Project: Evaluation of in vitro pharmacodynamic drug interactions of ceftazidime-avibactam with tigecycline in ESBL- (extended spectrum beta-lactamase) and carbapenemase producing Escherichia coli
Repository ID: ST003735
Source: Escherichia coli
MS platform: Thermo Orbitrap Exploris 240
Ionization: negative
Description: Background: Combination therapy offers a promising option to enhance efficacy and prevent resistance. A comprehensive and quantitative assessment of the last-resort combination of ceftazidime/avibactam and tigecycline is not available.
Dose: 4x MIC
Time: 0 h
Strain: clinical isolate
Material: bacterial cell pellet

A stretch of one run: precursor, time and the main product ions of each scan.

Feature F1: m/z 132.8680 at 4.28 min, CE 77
| m/z | rel. int. |
|---|---|
| 132.8681 | 100 |
| 106.0410 | 3 |
| 65.0144 | 3 |
| 41.0182 | 3 |

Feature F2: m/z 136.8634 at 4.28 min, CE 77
| m/z | rel. int. |
|---|---|
| 136.8632 | 100 |
| 50.9227 | 7 |

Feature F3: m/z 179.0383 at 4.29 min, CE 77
| m/z | rel. int. |
|---|---|
| 166.8515 | 100 |
| 120.5128 | 95 |
| 45.3664 | 87 |
| 48.1797 | 81 |

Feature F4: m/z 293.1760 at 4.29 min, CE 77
| m/z | rel. int. |
|---|---|
| 221.1550 | 100 |
| 236.1056 | 66 |
| 220.1471 | 61 |
| 192.1147 | 5 |
| 71.0138 | 3 |
| 293.1802 | 3 |
| 96.9606 | 3 |
| 274.8803 | 3 |
| 69.9151 | 2 |

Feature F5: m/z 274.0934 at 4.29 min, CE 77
| m/z | rel. int. |
|---|---|
| 89.0247 | 100 |
| 274.0908 | 52 |
| 94.6544 | 36 |
| 227.2906 | 34 |
| 109.7259 | 33 |
| 86.3371 | 32 |
| 98.2820 | 30 |
| 78.4366 | 29 |
| 102.4345 | 27 |

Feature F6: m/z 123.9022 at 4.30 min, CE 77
| m/z | rel. int. |
|---|---|
| 123.9023 | 100 |
| 80.1751 | 9 |
| 41.6306 | 9 |
| 41.6278 | 9 |
| 40.7148 | 8 |

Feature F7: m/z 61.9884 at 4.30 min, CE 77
| m/z | rel. int. |
|---|---|
| 61.9885 | 100 |
| 45.9935 | 7 |

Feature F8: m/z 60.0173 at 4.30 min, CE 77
| m/z | rel. int. |
|---|---|
| 60.0173 | 100 |

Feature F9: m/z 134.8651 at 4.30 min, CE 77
| m/z | rel. int. |
|---|---|
| 134.8655 | 100 |
| 99.9262 | 6 |
| 82.0067 | 2 |

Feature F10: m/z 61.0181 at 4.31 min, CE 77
| m/z | rel. int. |
|---|---|
| 61.0181 | 100 |

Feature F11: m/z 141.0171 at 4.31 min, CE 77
| m/z | rel. int. |
|---|---|
| 59.0139 | 100 |

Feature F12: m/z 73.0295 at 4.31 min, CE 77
| m/z | rel. int. |
|---|---|
| 73.0296 | 100 |

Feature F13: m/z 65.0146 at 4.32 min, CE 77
| m/z | rel. int. |
|---|---|
| 65.0146 | 100 |

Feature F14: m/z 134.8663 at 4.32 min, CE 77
| m/z | rel. int. |
|---|---|
| 134.8656 | 100 |
| 99.9261 | 4 |
| 94.3716 | 2 |
| 59.5222 | 2 |

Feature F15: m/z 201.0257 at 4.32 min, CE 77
| m/z | rel. int. |
|---|---|
| 59.0139 | 100 |
| 63.0612 | 14 |
| 107.0923 | 14 |
| 184.0304 | 13 |

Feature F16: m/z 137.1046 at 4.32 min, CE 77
| m/z | rel. int. |
|---|---|
| 137.1047 | 100 |
| 59.0140 | 1 |
| 108.0619 | 1 |

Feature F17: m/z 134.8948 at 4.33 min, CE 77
| m/z | rel. int. |
|---|---|
| 134.8946 | 100 |
| 99.9259 | 11 |
| 109.9082 | 5 |
| 44.9194 | 5 |

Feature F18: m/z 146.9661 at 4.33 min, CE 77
| m/z | rel. int. |
|---|---|
| 61.9884 | 100 |
| 71.0505 | 6 |
| 45.9935 | 3 |

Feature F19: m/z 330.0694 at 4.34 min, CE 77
| m/z | rel. int. |
|---|---|
| 61.9885 | 100 |
| 60.1587 | 59 |
| 167.8361 | 59 |
| 215.8674 | 57 |
| 142.2121 | 57 |

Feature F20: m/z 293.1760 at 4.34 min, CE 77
| m/z | rel. int. |
|---|---|
| 221.1549 | 100 |
| 236.1053 | 62 |
| 220.1469 | 58 |
| 192.1161 | 6 |
| 71.0141 | 5 |
| 96.9602 | 4 |
| 193.1593 | 4 |
| 106.9412 | 3 |
| 69.9044 | 3 |
| 278.9286 | 2 |

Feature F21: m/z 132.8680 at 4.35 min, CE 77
| m/z | rel. int. |
|---|---|
| 132.8681 | 100 |
| 99.1678 | 2 |
| 45.4262 | 2 |
| 43.5382 | 2 |
| 96.1929 | 2 |
| 69.7805 | 2 |

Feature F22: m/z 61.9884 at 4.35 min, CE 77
| m/z | rel. int. |
|---|---|
| 61.9885 | 100 |
| 45.9935 | 7 |

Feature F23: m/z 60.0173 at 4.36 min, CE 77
| m/z | rel. int. |
|---|---|
| 60.0173 | 100 |

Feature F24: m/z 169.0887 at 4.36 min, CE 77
| m/z | rel. int. |
|---|---|
| 152.0621 | 100 |
| 169.0896 | 63 |
| 72.0093 | 39 |
| 103.9935 | 38 |
| 65.0642 | 37 |
| 80.9203 | 35 |

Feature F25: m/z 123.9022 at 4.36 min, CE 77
| m/z | rel. int. |
|---|---|
| 123.9022 | 100 |
| 59.5033 | 8 |

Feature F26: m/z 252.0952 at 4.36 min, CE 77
| m/z | rel. int. |
|---|---|
| 170.0925 | 100 |
| 153.0661 | 45 |
| 83.9230 | 23 |
| 187.5476 | 23 |
| 62.1976 | 21 |

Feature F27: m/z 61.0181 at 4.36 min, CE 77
| m/z | rel. int. |
|---|---|
| 61.0182 | 100 |

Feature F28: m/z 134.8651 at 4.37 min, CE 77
| m/z | rel. int. |
|---|---|
| 134.8656 | 100 |
| 99.9257 | 5 |
| 41.0983 | 3 |
| 106.6203 | 3 |
| 73.7688 | 2 |
| 67.5610 | 2 |
| 50.7418 | 2 |

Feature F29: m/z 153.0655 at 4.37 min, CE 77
| m/z | rel. int. |
|---|---|
| 109.0303 | 100 |
| 116.9512 | 97 |
| 58.0135 | 79 |
| 104.8841 | 79 |

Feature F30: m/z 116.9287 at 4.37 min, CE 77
| m/z | rel. int. |
|---|---|
| 116.9287 | 100 |
| 99.9259 | 35 |
| 73.6350 | 8 |
| 65.4565 | 6 |
| 42.5799 | 6 |
| 52.8837 | 6 |
